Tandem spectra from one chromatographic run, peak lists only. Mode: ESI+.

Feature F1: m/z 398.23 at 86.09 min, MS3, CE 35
- large [30-100%]: 268.2958; 370.1494; 380.2900
- medium [5-30%]: 286.2610; 352.9052
- small [0-5%]: 251.0960

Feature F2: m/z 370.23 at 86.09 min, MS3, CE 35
- large [30-100%]: 268.2841
- medium [5-30%]: 233.1945; 251.1289; 269.0514; 286.0704; 352.5691; 353.2136

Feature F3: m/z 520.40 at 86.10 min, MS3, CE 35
- large [30-100%]: 184.0804; 502.4205
- small [0-5%]: 503.1143

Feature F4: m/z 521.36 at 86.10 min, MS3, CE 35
- large [30-100%]: 184.0048; 503.4476
- medium [5-30%]: 185.1004

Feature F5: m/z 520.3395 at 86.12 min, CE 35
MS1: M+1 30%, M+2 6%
- large [30-100%]: 184.0172; 502.4305; 503.5303
- medium [5-30%]: 185.1099

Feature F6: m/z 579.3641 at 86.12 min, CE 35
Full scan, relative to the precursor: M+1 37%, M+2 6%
- large [30-100%]: 398.3007
- medium [5-30%]: 370.2086
- small [0-5%]: 268.1509; 380.4333

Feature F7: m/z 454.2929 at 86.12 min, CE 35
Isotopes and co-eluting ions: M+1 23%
- large [30-100%]: 313.2973; 436.2815
- small [0-5%]: 393.2581

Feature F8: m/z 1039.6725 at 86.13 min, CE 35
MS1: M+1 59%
- large [30-100%]: 502.4100; 503.4362; 520.3278; 521.3558; 522.3602
- medium [5-30%]: 504.5090; 534.3958; 535.3318; 703.4718; 704.3218
- small [0-5%]: 601.5388; 705.4865; 981.5457; 982.5421

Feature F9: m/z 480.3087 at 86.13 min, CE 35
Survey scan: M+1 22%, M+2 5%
- large [30-100%]: 339.3098
- medium [5-30%]: 462.1799

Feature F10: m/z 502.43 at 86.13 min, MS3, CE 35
- large [30-100%]: 443.3172
- medium [5-30%]: 444.4136
- small [0-5%]: 163.0226

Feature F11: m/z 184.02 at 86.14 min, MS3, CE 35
- large [30-100%]: 85.8834; 124.9676
- medium [5-30%]: 59.9832; 165.8999

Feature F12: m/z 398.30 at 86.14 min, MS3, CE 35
- large [30-100%]: 268.2971; 370.1722
- medium [5-30%]: 251.2426; 286.2042; 352.8490; 380.2978

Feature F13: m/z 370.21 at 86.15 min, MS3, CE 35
- large [30-100%]: 251.0365; 268.3154; 352.8189
- medium [5-30%]: 269.0238; 286.3385
- small [0-5%]: 171.0915; 233.3825

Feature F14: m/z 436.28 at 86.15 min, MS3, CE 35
- large [30-100%]: 393.1294
- medium [5-30%]: 166.2191; 282.6082

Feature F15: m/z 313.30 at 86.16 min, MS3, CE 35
- large [30-100%]: 96.9945; 257.2759
- medium [5-30%]: 109.0748; 111.0372; 117.0980; 137.0973; 151.2560; 221.1537; 238.6933; 239.4830
- small [0-5%]: 95.0237; 99.0269

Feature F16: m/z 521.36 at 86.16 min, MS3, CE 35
- large [30-100%]: 183.9387; 503.3257

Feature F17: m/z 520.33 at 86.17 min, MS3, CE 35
- large [30-100%]: 184.0529; 502.5021
- small [0-5%]: 258.1057

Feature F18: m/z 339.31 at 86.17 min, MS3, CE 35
- large [30-100%]: 121.0141; 247.2542; 265.3044
- medium [5-30%]: 106.9510; 108.9839; 110.9700; 123.1294; 134.9944; 149.1022; 151.1029; 163.1021; 177.0917; 191.1995; 205.2417

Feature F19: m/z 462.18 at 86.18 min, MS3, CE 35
- large [30-100%]: 265.1227; 419.3248
- medium [5-30%]: 206.0684; 224.0846; 236.2210; 278.1293; 308.5223; 363.3816; 440.6873

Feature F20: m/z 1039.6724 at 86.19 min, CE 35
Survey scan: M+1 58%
- large [30-100%]: 502.4810; 520.3829
- medium [5-30%]: 534.4966; 703.4203
- small [0-5%]: 980.4453

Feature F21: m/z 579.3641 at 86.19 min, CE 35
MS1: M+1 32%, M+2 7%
- large [30-100%]: 398.1989
- medium [5-30%]: 370.1721
- small [0-5%]: 380.3107; 561.1247

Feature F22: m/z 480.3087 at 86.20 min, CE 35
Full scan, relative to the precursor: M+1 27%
- large [30-100%]: 339.3579
- medium [5-30%]: 462.3003

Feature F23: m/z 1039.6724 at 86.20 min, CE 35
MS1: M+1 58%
- large [30-100%]: 520.3211; 521.3410; 522.3539
- medium [5-30%]: 502.4422; 503.5137; 504.4808; 535.4176; 703.5895; 704.4623
- small [0-5%]: 534.4451; 645.7818; 705.5005; 981.3922; 982.5981

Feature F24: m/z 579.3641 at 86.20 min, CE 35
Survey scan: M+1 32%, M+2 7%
- large [30-100%]: 398.2716; 399.3354
- medium [5-30%]: 370.1575
- small [0-5%]: 371.1560

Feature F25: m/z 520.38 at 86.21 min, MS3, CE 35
- large [30-100%]: 184.0645; 502.3805
- small [0-5%]: 411.4996

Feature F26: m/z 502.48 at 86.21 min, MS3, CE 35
- large [30-100%]: 443.2577
- small [0-5%]: 145.3076; 151.8492; 177.1756; 180.9724; 199.3541; 207.3131

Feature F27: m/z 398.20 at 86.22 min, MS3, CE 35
- large [30-100%]: 268.2383; 370.1607
- medium [5-30%]: 251.1689; 286.2762; 352.8482; 380.2301

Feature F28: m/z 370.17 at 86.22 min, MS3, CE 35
- large [30-100%]: 268.2978; 352.9184
- medium [5-30%]: 251.1343; 286.0480
- small [0-5%]: 269.4203

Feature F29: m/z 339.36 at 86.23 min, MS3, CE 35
- large [30-100%]: 135.0573; 247.3164; 265.3156
- medium [5-30%]: 108.9715; 110.9789; 121.0311; 123.0354; 125.0660; 139.0224; 149.0941; 151.0037; 163.0964; 165.0735; 191.0717

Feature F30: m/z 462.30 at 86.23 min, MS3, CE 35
- large [30-100%]: 265.2479; 308.2084; 419.1435
- medium [5-30%]: 307.1173; 418.4749; 445.7011
- small [0-5%]: 252.0507

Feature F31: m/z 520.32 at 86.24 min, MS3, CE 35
- large [30-100%]: 184.0706; 502.4835

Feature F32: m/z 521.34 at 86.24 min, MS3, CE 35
- large [30-100%]: 183.9613; 503.4738
- medium [5-30%]: 185.0413

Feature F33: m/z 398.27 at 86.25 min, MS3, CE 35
- large [30-100%]: 268.2798; 370.2491
- medium [5-30%]: 251.1349; 286.2255; 352.9297; 380.3459
- small [0-5%]: 129.9296

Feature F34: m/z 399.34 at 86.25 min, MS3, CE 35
- large [30-100%]: 371.2890
- medium [5-30%]: 268.2817; 269.3269; 286.1302; 287.1966; 353.8784; 370.6184; 380.6314; 381.3481
- small [0-5%]: 130.1679; 252.1465

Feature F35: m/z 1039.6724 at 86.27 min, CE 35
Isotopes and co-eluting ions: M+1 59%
- large [30-100%]: 502.4163; 520.3842
- medium [5-30%]: 534.3491; 703.4423
- small [0-5%]: 980.6102

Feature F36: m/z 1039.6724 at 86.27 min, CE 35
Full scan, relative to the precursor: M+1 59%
- large [30-100%]: 520.2958
- medium [5-30%]: 502.3938; 503.4538; 521.3505; 534.3292; 703.3408
- small [0-5%]: 535.5958; 704.5621; 980.5916

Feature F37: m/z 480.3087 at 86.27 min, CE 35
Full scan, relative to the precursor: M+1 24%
- large [30-100%]: 339.3469
- medium [5-30%]: 462.1970

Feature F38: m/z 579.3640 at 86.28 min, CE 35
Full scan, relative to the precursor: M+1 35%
- large [30-100%]: 398.2067; 399.2838
- medium [5-30%]: 370.1598
- small [0-5%]: 268.0405; 269.0878; 353.3659; 371.1432; 544.2751; 562.1334

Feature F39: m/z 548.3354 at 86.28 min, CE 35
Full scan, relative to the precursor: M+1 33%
- large [30-100%]: 337.3660; 530.3273
- medium [5-30%]: 212.0987

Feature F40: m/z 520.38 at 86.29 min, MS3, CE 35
- large [30-100%]: 184.0480; 502.4424

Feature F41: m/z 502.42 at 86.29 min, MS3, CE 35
- large [30-100%]: 443.3596
- medium [5-30%]: 163.1283
- small [0-5%]: 181.0873; 186.9609; 221.4284; 261.6290; 307.2734

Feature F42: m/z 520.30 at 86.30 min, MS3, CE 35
- large [30-100%]: 184.0341; 502.5267

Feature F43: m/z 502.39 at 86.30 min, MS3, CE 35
- large [30-100%]: 443.2069
- medium [5-30%]: 166.1619; 444.3767

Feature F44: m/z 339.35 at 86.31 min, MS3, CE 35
- large [30-100%]: 120.9851; 135.0495; 149.1269; 247.2710; 265.2891
- medium [5-30%]: 109.0245; 111.0400; 125.1161; 151.0710; 153.1031; 163.1631; 176.9992; 205.2545; 209.1003

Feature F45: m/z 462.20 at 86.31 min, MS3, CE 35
- large [30-100%]: 419.0818
- medium [5-30%]: 198.0470; 265.3669

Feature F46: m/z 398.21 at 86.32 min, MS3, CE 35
- large [30-100%]: 268.2744; 370.2697
- medium [5-30%]: 251.1729; 353.2021; 380.2808
- small [0-5%]: 286.2969; 352.2555

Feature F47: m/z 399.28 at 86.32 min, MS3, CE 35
- large [30-100%]: 269.2621; 371.2646
- medium [5-30%]: 250.9552; 268.0602; 286.9687; 353.9804; 369.9328; 381.3088
- small [0-5%]: 252.2917

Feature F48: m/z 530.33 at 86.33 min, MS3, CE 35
- large [30-100%]: 405.5872; 448.8227; 512.6357; 522.1751
- medium [5-30%]: 194.0643; 330.4127

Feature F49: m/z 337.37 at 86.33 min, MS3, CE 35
- large [30-100%]: 121.0828; 133.0363; 143.2475; 146.8542; 163.0505; 189.0486; 245.2192; 263.3969
- medium [5-30%]: 137.1662; 155.1622; 161.0950; 175.1130; 235.5823; 319.3289

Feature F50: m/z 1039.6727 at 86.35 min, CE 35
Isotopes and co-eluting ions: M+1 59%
- large [30-100%]: 502.5072; 520.3628
- medium [5-30%]: 534.4014; 703.3713
- small [0-5%]: 644.4117; 980.4922

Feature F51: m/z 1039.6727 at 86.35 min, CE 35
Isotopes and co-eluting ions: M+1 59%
- large [30-100%]: 502.4378; 520.3110; 521.3911
- medium [5-30%]: 503.5244; 534.4637; 703.2805; 704.4843
- small [0-5%]: 535.4844

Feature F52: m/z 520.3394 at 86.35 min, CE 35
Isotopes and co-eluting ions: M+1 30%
- large [30-100%]: 183.9934; 503.5926; 504.3991
- medium [5-30%]: 184.9980; 186.0815; 337.3372; 502.8249
- small [0-5%]: 263.2631; 417.1616

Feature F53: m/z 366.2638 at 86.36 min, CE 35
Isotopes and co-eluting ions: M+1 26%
- large [30-100%]: 243.1990; 261.2477; 348.3531
- medium [5-30%]: 270.1407; 272.2524; 279.3369; 320.3506
- small [0-5%]: 160.9965; 163.0622; 172.9802; 177.0827; 230.1620; 245.1241; 282.2618

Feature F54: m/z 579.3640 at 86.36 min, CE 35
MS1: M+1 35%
- large [30-100%]: 398.2215; 399.2755
- medium [5-30%]: 370.1895
- small [0-5%]: 371.1247

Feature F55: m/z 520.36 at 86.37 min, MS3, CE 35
- large [30-100%]: 184.0919; 502.4759
- small [0-5%]: 482.2076

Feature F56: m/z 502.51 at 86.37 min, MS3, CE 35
- large [30-100%]: 443.3448

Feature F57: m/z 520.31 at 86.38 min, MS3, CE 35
- large [30-100%]: 183.9593; 502.4890

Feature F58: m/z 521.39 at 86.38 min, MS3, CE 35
- large [30-100%]: 184.0411; 503.3863
- medium [5-30%]: 185.0300; 259.4738
- small [0-5%]: 163.0660

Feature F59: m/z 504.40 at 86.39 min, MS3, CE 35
- large [30-100%]: 245.1281; 263.3144; 417.0459; 444.5653; 445.4015
- medium [5-30%]: 155.1407; 189.2856; 309.5938; 476.6308
- small [0-5%]: 152.9087; 165.1409; 291.1476; 293.3878; 350.3716

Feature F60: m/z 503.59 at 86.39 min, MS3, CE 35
- large [30-100%]: 444.4549; 445.4195
- medium [5-30%]: 263.2081; 307.4105; 443.2469
- small [0-5%]: 181.5341; 234.9543; 245.1927; 291.3426; 308.3244; 476.4990

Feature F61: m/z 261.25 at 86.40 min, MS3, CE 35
- large [30-100%]: 243.2623
- medium [5-30%]: 92.9287; 119.1387; 121.0292; 131.1560; 151.0058; 159.0932; 161.0252; 162.9202; 173.0755; 177.1334; 187.2244; 233.4128
- small [0-5%]: 107.3199

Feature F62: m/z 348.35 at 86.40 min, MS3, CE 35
- large [30-100%]: 109.0723; 250.1709; 261.2539; 264.3572; 268.0264; 292.4921; 302.4067; 330.3447
- medium [5-30%]: 243.2188; 280.1715; 285.1895; 303.1888; 304.4069; 320.4512

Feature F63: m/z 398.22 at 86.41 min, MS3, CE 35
- large [30-100%]: 268.2463; 370.2324
- medium [5-30%]: 251.1757; 286.2432; 352.8989; 380.2732
- small [0-5%]: 352.2885

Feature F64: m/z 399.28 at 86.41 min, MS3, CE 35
- large [30-100%]: 371.2870
- medium [5-30%]: 268.2435; 269.3848; 354.1269; 370.4617; 381.3113
- small [0-5%]: 172.6456; 252.1607; 286.3559

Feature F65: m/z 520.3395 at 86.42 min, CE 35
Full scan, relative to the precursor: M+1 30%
- large [30-100%]: 183.9839; 502.4514

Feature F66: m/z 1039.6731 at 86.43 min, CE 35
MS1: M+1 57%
- large [30-100%]: 502.4291; 520.3334; 521.3375
- medium [5-30%]: 503.5428; 534.3320; 703.3479; 704.4102
- small [0-5%]: 535.1974; 644.3560; 1021.4338

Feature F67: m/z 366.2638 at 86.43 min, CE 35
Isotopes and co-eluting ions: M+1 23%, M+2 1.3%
- large [30-100%]: 261.1938; 348.4102
- medium [5-30%]: 105.9445; 243.2297; 310.2706; 320.2147; 330.3565
- small [0-5%]: 148.9717; 162.9748; 177.0663; 258.1579; 282.0435; 296.3134; 322.2748

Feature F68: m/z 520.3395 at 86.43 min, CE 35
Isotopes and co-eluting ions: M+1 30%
- large [30-100%]: 183.9873; 503.5853; 504.3521
- medium [5-30%]: 185.0076; 186.1003; 337.2601; 417.1851
- small [0-5%]: 502.4222

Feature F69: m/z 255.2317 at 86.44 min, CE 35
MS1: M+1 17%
- large [30-100%]: 237.1511
- medium [5-30%]: 171.1000; 185.1046; 199.1241; 219.2653
- small [0-5%]: 143.0561; 157.0447; 163.1490; 213.0585

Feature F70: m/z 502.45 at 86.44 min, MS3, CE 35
- large [30-100%]: 443.3965
- small [0-5%]: 181.0519

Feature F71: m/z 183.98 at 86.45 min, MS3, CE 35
- large [30-100%]: 85.9565; 124.9251
- medium [5-30%]: 59.8388; 166.0140
- small [0-5%]: 70.6669

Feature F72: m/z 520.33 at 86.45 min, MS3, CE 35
- large [30-100%]: 184.0994; 502.4426

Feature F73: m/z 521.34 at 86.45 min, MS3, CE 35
- large [30-100%]: 183.9297; 503.3840

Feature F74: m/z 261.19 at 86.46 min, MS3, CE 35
- large [30-100%]: 243.1747
- medium [5-30%]: 93.0503; 135.1410; 149.0082; 159.0626; 161.0938; 163.1042; 173.0922; 175.1038; 177.0276; 187.1349; 189.2943; 201.2283; 233.1502

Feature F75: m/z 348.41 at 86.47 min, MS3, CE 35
- large [30-100%]: 243.3817; 302.3541; 320.3454; 330.3286
- medium [5-30%]: 135.1329; 168.9738; 173.0219; 210.4021; 239.9824; 261.2945; 277.5277; 285.3381; 313.4212; 333.1093

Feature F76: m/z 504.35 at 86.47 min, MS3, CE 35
- large [30-100%]: 245.1429; 263.2369; 417.1090; 445.4258
- medium [5-30%]: 347.1380; 444.5638
- small [0-5%]: 164.0785; 165.1175; 175.3042; 253.3920; 321.2332; 322.2700; 457.8483; 476.4798

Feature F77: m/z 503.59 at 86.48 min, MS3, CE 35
- large [30-100%]: 263.3211; 444.4127; 445.4053
- medium [5-30%]: 245.2881; 322.2289; 417.1292; 443.6888
- small [0-5%]: 158.9933; 307.1889; 319.5914; 333.1716; 346.6518; 458.2736; 476.4568

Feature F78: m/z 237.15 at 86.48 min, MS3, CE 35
- large [30-100%]: 219.2770
- medium [5-30%]: 149.0574; 163.1520; 177.1987
- small [0-5%]: 95.0454; 123.0746; 135.0161; 137.0029

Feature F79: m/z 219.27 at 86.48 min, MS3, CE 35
- large [30-100%]: 134.9936; 149.1407; 163.1433
- medium [5-30%]: 79.0114; 92.8951; 95.0590; 106.7892; 109.0135; 121.1802; 123.1453; 137.0656; 177.1362
- small [0-5%]: 81.1384; 191.1169

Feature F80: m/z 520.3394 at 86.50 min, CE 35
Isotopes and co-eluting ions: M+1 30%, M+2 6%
- large [30-100%]: 183.9994; 502.3960

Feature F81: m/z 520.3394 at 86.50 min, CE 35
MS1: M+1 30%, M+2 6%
- large [30-100%]: 184.0073; 502.3841; 503.4366
- medium [5-30%]: 185.1016

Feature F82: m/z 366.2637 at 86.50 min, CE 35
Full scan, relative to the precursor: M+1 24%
- large [30-100%]: 261.2896; 348.2960
- medium [5-30%]: 105.9448; 177.1861; 233.2501; 243.1855; 258.1774; 279.3265; 296.1600; 302.2957; 320.2840; 330.3525
- small [0-5%]: 163.0729; 173.0279

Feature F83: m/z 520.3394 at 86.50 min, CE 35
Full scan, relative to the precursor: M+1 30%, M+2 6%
- large [30-100%]: 504.3539
- medium [5-30%]: 184.0083; 184.9933; 186.0946; 337.3856; 503.7055
- small [0-5%]: 263.2393; 417.2352; 502.4378

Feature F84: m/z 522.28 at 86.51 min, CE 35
- large [30-100%]: 184.0173; 503.4779; 504.4191
- medium [5-30%]: 185.1012; 337.3126
- small [0-5%]: 186.0623; 417.1516

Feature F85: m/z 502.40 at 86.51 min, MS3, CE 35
- large [30-100%]: 443.3998
- small [0-5%]: 163.0670

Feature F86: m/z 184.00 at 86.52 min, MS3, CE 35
- large [30-100%]: 86.0147; 124.9116
- medium [5-30%]: 59.9528; 166.0307
- small [0-5%]: 70.9712

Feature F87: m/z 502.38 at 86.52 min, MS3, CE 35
- large [30-100%]: 443.2970
- small [0-5%]: 163.0875; 444.3246

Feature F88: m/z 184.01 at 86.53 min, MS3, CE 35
- large [30-100%]: 85.9582; 124.9149
- medium [5-30%]: 59.9413; 166.0169
- small [0-5%]: 70.9217; 104.0112

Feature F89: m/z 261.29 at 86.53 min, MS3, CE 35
- large [30-100%]: 243.2015
- medium [5-30%]: 138.8855; 149.1700; 159.0673; 161.0691; 163.0201; 173.2290; 177.0500; 187.2596; 233.1709
- small [0-5%]: 121.0786; 132.9789; 147.1874; 153.0261

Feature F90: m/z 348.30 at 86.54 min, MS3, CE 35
- large [30-100%]: 186.8875; 302.3254; 320.4111
- medium [5-30%]: 137.0629; 141.9996; 238.1624; 240.3907; 243.2404; 250.4613; 254.0650; 265.1866; 303.2014; 318.2068; 330.4102

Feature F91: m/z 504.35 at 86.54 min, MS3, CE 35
- large [30-100%]: 245.2761; 263.2508; 417.2251; 445.3341
- medium [5-30%]: 350.3708; 444.3860; 476.2066; 486.4440
- small [0-5%]: 147.3184; 154.9569; 242.1631; 293.1272; 406.3982; 458.5036

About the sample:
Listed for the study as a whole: food metagenome, blank sample
Acquired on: LTQ-FT (Thermo Fisher Scientific)
Run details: food: Natto; organism: food metagenome
Dataset: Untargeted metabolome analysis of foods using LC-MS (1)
